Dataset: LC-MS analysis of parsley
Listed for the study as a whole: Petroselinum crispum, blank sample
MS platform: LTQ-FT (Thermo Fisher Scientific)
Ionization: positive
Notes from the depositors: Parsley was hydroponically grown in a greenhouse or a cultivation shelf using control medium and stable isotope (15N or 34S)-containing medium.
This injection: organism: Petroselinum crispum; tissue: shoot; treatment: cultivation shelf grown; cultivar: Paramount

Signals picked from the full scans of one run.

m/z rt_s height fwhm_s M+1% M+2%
325.0698 1249 7.9e3 142 - -
472.1485 1266 8.5e3 184 - -
483.7232 1307 1.3e4 434 - -
195.0869 1307 6.6e3 236 - -
360.1500 1433 1.2e4 162 - -
391.2835 1541 1.1e4 207 - -
563.8330 1614 1.4e4 152 - -
325.2091 1907 8.9e3 92 - -
450.5059 2050 1.2e4 123 - -
227.9828 2104 1.2e4 73 - -
199.9875 2207 1.3e4 66 - -
224.0109 3254 1.1e4 89 - -
391.2833 3496 1.5e4 465 - -
309.2034 3604 1.3e4 82 - -
518.4598 3727 1.5e4 236 - -
357.2470 3754 9.6e3 138 - -
207.0860 3779 1.3e4 419 - -
518.0887 3806 1.3e4 299 - -
253.0859 3826 1.2e4 205 - -
613.6873 3913 1.1e4 208 - -
306.1053 3931 9.4e3 119 - -
1105.6400 3988 1.5e4 170 - -
846.0822 3988 1.5e4 154 - -
391.2870 3988 9.5e3 228 - -
355.2282 4003 1.2e4 334 - -
357.2447 4024 1.5e4 168 - -
460.7125 4080 1.3e4 124 - -
345.2829 4159 1.3e4 165 - -
225.0968 4681 1.4e4 309 - -
681.1659 4681 1.1e4 106 - -
196.0165 4717 9.8e3 210 - -
271.1877 4887 1.3e4 357 - -
323.2385 4971 1.4e4 228 - -
681.1529 5038 1.3e4 121 - -
325.2562 5092 7.2e3 125 - -
359.2635 5231 1.1e4 123 - -
559.4501 5286 1.3e4 128 - -
323.2395 5322 1.0e4 72 - -
271.1881 5356 9.6e3 126 - -
681.1651 5430 1.4e4 90 - -
663.4457 5466 1.4e4 164 - -
755.3730 5557 1.4e4 191 - -
753.3439 5582 1.0e4 102 - -
271.1880 5622 1.5e4 210 - -
571.2628 5676 1.4e4 125 - -
341.2484 5676 1.2e4 275 - -
655.5526 6072 1.3e4 142 - -
